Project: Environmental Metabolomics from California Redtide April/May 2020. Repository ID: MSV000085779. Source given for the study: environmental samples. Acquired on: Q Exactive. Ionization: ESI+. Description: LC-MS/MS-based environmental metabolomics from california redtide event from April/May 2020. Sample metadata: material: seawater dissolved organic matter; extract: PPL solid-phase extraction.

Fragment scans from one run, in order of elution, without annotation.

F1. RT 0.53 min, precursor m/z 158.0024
78.9977 178
84.0119 22
88.9908 34
97.0081 508
100.0247 48
102.0223 122
106.9923 909
112.0065 37
120.0326 20
125.0027 999
128.0195 23
130.0168 232
134.9988 57
158.0028 32

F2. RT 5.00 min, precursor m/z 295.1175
107.0859 214
137.0600 237
149.0962 195
151.0753 200
175.1119 219
189.0910 234
193.1220 241
217.0860 362
231.1014 232
235.1328 272
249.1114 235
277.1070 327
277.1438 336
295.1158 999

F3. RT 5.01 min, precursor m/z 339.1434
86.0971 178
107.0862 104
120.0811 159
145.1013 117
215.1068 119
229.1219 155
257.1175 147
275.1279 197
293.1389 120
303.1226 169
303.1595 143
321.1325 251
321.1697 114
339.1413 999

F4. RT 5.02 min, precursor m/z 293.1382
86.0971 109
145.1013 67
149.0964 85
153.0184 122
159.0807 62
159.1167 66
173.0963 63
187.1116 82
201.1271 66
215.1071 80
229.1218 97
247.1341 70
275.1307 142
293.1374 999

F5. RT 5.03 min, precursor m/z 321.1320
86.0970 68
93.0705 57
95.0861 58
105.0702 64
131.0857 53
182.0266 84
229.1222 54
243.1126 112
257.1184 68
257.1532 58
275.1286 67
303.1237 100
303.1597 98
321.1317 999

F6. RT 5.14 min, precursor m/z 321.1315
86.0971 82
120.0813 56
147.0807 57
173.0966 63
229.1217 59
243.1125 88
245.1315 68
257.1162 61
257.1540 56
275.1281 85
285.1490 71
303.1245 129
303.1608 104
321.1319 999

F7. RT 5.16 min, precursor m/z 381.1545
86.0970 397
105.0703 227
119.0859 233
120.0809 186
229.1225 213
271.1331 215
299.1284 246
317.1387 264
345.1356 242
345.1675 251
363.1392 298
363.1862 246
364.1429 166
381.1511 999

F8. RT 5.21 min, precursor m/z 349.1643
86.0970 231
109.0654 127
120.0810 130
173.0962 124
215.1061 123
229.1220 130
281.1505 184
285.1141 128
285.1490 195
303.1607 142
313.1442 138
331.1183 155
331.1554 216
349.1638 999

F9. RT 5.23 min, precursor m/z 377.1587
86.0970 124
93.0703 53
109.0651 49
120.0811 76
123.0810 51
135.0800 58
194.0811 59
313.1433 78
315.1579 55
331.1549 61
341.1721 50
359.1119 55
359.1494 116
377.1574 999

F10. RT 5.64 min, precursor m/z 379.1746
86.0970 138
135.0806 185
165.0547 162
177.0911 126
187.1118 115
255.1376 112
269.1541 112
297.1487 154
301.1442 114
315.1591 190
343.1538 253
361.1264 123
361.1649 265
379.1738 999

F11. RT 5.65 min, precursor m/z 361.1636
83.0499 86
86.0971 54
95.0499 49
109.0651 47
177.0907 49
187.1118 46
273.1218 61
283.1335 55
297.1492 67
315.1591 64
317.1358 62
325.1423 53
343.1557 131
361.1625 999

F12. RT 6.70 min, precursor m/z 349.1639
105.0703 125
109.0650 136
119.0858 140
135.0805 124
147.0802 117
149.0961 126
161.0958 126
173.0961 154
257.1534 187
285.1485 321
303.1595 223
331.1530 316
331.1901 171
349.1615 999

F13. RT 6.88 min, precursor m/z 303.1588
93.0704 137
104.1074 290
119.0859 155
121.0650 160
121.1013 204
159.1168 142
171.0804 160
184.0735 236
205.1221 165
231.1012 246
243.1375 213
257.1537 228
285.1491 322
303.1585 999

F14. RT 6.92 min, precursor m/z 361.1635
119.0857 102
145.1010 79
157.0414 149
173.0961 133
257.1159 74
269.1538 83
285.1131 132
297.1487 85
301.1433 74
325.1433 98
325.1828 77
343.1539 148
343.1914 89
361.1621 999

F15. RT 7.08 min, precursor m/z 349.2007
93.0705 182
107.0859 214
109.0652 200
119.0860 222
121.1014 214
123.0806 204
149.0962 192
167.1065 230
285.1486 279
303.1591 183
313.1794 218
331.1528 292
331.1903 340
349.1990 999

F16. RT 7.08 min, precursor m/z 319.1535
81.0704 176
95.0495 104
95.0861 139
105.0702 122
109.0651 105
119.0858 111
175.1119 102
255.1379 118
259.1330 110
273.1484 129
277.1445 128
301.1432 242
301.1799 153
319.1525 999

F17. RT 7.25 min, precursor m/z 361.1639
93.0704 106
105.0703 104
107.0858 103
109.0652 112
119.0857 118
145.1013 100
157.1011 102
161.0957 120
269.1540 107
301.1433 105
315.1590 97
329.1730 140
343.1534 195
361.1620 999

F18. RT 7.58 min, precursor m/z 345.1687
93.0704 86
105.0703 79
107.0857 70
109.0650 69
131.0859 79
145.1007 75
149.0600 74
149.0962 65
281.1538 90
285.1476 77
299.1643 101
309.1465 76
327.1579 156
345.1671 999

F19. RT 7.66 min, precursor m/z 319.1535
105.0704 189
107.0860 218
109.0653 217
119.0857 193
151.0752 190
175.1120 404
217.0861 257
259.1325 282
273.1487 217
277.1433 386
301.1432 426
301.1796 288
302.0938 444
319.1524 999

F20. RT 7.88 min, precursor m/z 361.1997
81.0704 109
93.0704 86
105.0702 107
107.0860 88
109.0651 120
119.0857 92
131.0859 77
133.1012 80
157.1013 89
325.1418 99
343.1533 81
343.1922 88
344.1410 119
361.1991 999

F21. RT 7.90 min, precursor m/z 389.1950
79.0550 96
81.0705 111
91.0547 129
93.0705 97
95.0496 98
105.0702 99
109.0653 132
131.0855 103
145.1013 102
147.0805 128
175.1114 102
243.1527 104
371.1849 169
389.1930 999

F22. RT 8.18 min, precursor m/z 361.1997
79.0547 62
81.0704 91
91.0545 59
93.0703 58
95.0861 69
105.0702 72
119.0857 65
123.0806 69
126.0221 59
145.1010 69
226.2165 124
325.1421 70
343.1897 86
361.1987 999

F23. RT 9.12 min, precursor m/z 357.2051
79.0549 111
81.0705 134
91.0547 136
93.0704 150
95.0861 140
105.0705 171
107.0859 127
109.0653 141
117.0702 129
119.0856 116
131.0856 129
240.2318 228
339.1960 145
357.2043 999

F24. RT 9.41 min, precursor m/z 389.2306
79.0549 64
81.0705 81
91.0549 98
93.0704 91
105.0703 93
107.0858 67
109.0652 66
117.0701 65
119.0857 104
131.0857 90
133.1011 77
135.0805 76
353.1728 124
389.2317 999

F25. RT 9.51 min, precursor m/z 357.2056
79.0547 148
81.0705 178
91.0543 182
93.0704 203
95.0861 163
105.0702 203
107.0858 156
117.0702 143
119.0857 173
129.0700 158
131.0857 236
143.0855 149
145.1012 154
357.2042 999

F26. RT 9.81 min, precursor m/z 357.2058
79.0548 247
81.0705 252
91.0547 232
93.0704 303
95.0861 224
105.0702 278
107.0859 218
117.0701 210
119.0857 210
131.0857 267
143.0857 237
145.1013 211
339.1940 280
357.2036 999
